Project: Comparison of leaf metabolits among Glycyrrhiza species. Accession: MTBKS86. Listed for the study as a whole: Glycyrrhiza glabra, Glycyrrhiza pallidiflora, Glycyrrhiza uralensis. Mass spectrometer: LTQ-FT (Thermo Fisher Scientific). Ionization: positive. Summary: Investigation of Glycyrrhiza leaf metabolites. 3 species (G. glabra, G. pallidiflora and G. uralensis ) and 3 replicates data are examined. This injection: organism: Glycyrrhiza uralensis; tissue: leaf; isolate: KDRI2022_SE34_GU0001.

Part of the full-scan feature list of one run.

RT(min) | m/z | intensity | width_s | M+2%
38.84 | 813.381 | 2.9e4 | 16 | -
38.84 | 1083.539 | 2.4e4 | 8 | -
38.84 | 808.454 | 2.1e4 | 14 | -
38.84 | 755.422 | 1.7e4 | 13 | -
38.88 | 813.426 | 9.0e4 | 16 | 17
38.88 | 813.410 | 2.6e4 | 16 | -
38.88 | 540.947 | 2.1e4 | 20 | -
38.88 | 583.312 | 1.7e4 | 17 | -
38.91 | 661.251 | 3.4e4 | 19 | -
38.91 | 379.039 | 3.1e4 | 38 | -
38.91 | 1094.534 | 1.9e4 | 17 | -
38.94 | 373.128 | 7.9e4 | 7 | -
38.99 | 652.355 | 7.8e4 | 11 | -
38.99 | 450.301 | 7.5e4 | 6 | -
38.99 | 657.310 | 6.4e4 | 11 | -
38.99 | 692.386 | 6.4e4 | 9 | -
38.99 | 697.341 | 5.9e4 | 9 | -
38.99 | 657.349 | 4.8e4 | 11 | -
38.99 | 871.395 | 3.9e4 | 14 | -
38.99 | 502.209 | 2.9e4 | 9 | -
38.99 | 451.266 | 2.7e4 | 6 | -
38.99 | 605.187 | 2.4e4 | 7 | -
38.99 | 397.201 | 2.3e4 | 10 | -
38.99 | 373.119 | 1.8e4 | 9 | -
39.02 | 866.440 | 3.2e4 | 12 | -
39.02 | 438.228 | 2.2e4 | 6 | -
39.02 | 955.490 | 1.9e4 | 11 | -
39.02 | 842.491 | 1.8e4 | 20 | -
39.04 | 450.251 | 2.6e4 | 9 | -
39.07 | 450.259 | 1.9e4 | 7 | -
39.09 | 387.107 | 2.3e4 | 6 | -
39.12 | 761.358 | 5.3e4 | 17 | -
39.12 | 756.402 | 3.9e4 | 18 | -
39.12 | 729.368 | 2.0e4 | 10 | -
39.14 | 236.184 | 2.0e4 | 33 | -
39.14 | 464.265 | 1.9e4 | 17 | -
39.16 | 711.320 | 3.9e4 | 9 | -
39.16 | 645.292 | 2.2e4 | 9 | -
39.19 | 535.181 | 9.4e4 | 8 | -
39.19 | 580.333 | 8.3e4 | 9 | -
39.19 | 557.163 | 8.0e4 | 8 | -
39.19 | 308.001 | 5.4e4 | 19 | -
39.19 | 706.365 | 3.8e4 | 21 | -
39.19 | 552.187 | 2.3e4 | 8 | -
39.22 | 586.323 | 2.5e4 | 9 | -
39.24 | 591.278 | 3.0e4 | 6 | -
39.24 | 551.285 | 1.8e4 | 8 | -
39.29 | 469.354 | 3.2e4 | 46 | -
39.29 | 856.507 | 1.8e4 | 27 | -
39.32 | 829.421 | 5.4e4 | 17 | -
39.32 | 824.466 | 4.4e4 | 17 | -
39.32 | 377.042 | 3.8e4 | 9 | -
39.32 | 432.238 | 3.4e4 | 9 | -
39.32 | 415.212 | 3.1e4 | 17 | -
39.32 | 271.097 | 2.2e4 | 7 | -
39.32 | 872.502 | 2.2e4 | 17 | -
39.32 | 913.514 | 2.0e4 | 10 | -
39.32 | 617.318 | 1.9e4 | 15 | -
39.34 | 520.324 | 8.1e4 | 9 | 8
39.37 | 810.902 | 3.5e4 | 68 | -
39.37 | 581.337 | 2.1e4 | 9 | -
39.37 | 610.275 | 1.9e4 | 36 | -
39.44 | 667.320 | 2.5e4 | 10 | -
39.49 | 708.381 | 7.2e4 | 10 | -
39.49 | 713.336 | 6.3e4 | 10 | -
39.49 | 627.338 | 5.8e4 | 9 | -
39.49 | 1059.539 | 5.5e4 | 9 | 20
39.49 | 609.327 | 3.4e4 | 10 | -
39.49 | 667.301 | 2.6e4 | 10 | -
39.49 | 662.346 | 1.8e4 | 10 | -
39.52 | 936.518 | 6.4e4 | 13 | -
39.52 | 380.032 | 6.1e4 | 9 | -
39.52 | 941.473 | 5.8e4 | 23 | -
39.52 | 378.025 | 4.1e4 | 236 | -
39.52 | 379.039 | 3.5e4 | 18 | -
39.52 | 619.203 | 2.7e4 | 6 | -
39.52 | 901.481 | 2.6e4 | 9 | -
39.52 | 373.119 | 2.2e4 | 22 | -
39.52 | 673.343 | 1.8e4 | 15 | -
39.54 | 401.123 | 4.7e4 | 6 | -
39.54 | 399.215 | 2.8e4 | 6 | -
39.54 | 271.060 | 2.0e4 | 7 | -
39.54 | 610.275 | 1.9e4 | 74 | -
39.57 | 380.034 | 4.7e4 | 9 | -
39.59 | 271.060 | 4.4e4 | 7 | -
39.59 | 377.042 | 3.5e4 | 23 | -
39.59 | 665.300 | 2.8e4 | 8 | -
39.59 | 382.206 | 2.6e4 | 8 | -
39.59 | 797.412 | 2.4e4 | 10 | -
39.59 | 416.232 | 2.2e4 | 10 | -
39.59 | 400.220 | 2.2e4 | 5 | -
39.59 | 532.258 | 2.0e4 | 7 | -
39.59 | 416.240 | 1.9e4 | 10 | -
39.61 | 797.428 | 8.5e4 | 8 | -
39.61 | 381.211 | 6.1e4 | 8 | 34
39.61 | 814.410 | 5.6e4 | 8 | 57
39.61 | 325.144 | 5.6e4 | 8 | -
39.61 | 617.295 | 5.5e4 | 7 | -
39.61 | 814.437 | 5.0e4 | 8 | -
39.61 | 1009.520 | 3.8e4 | 13 | -
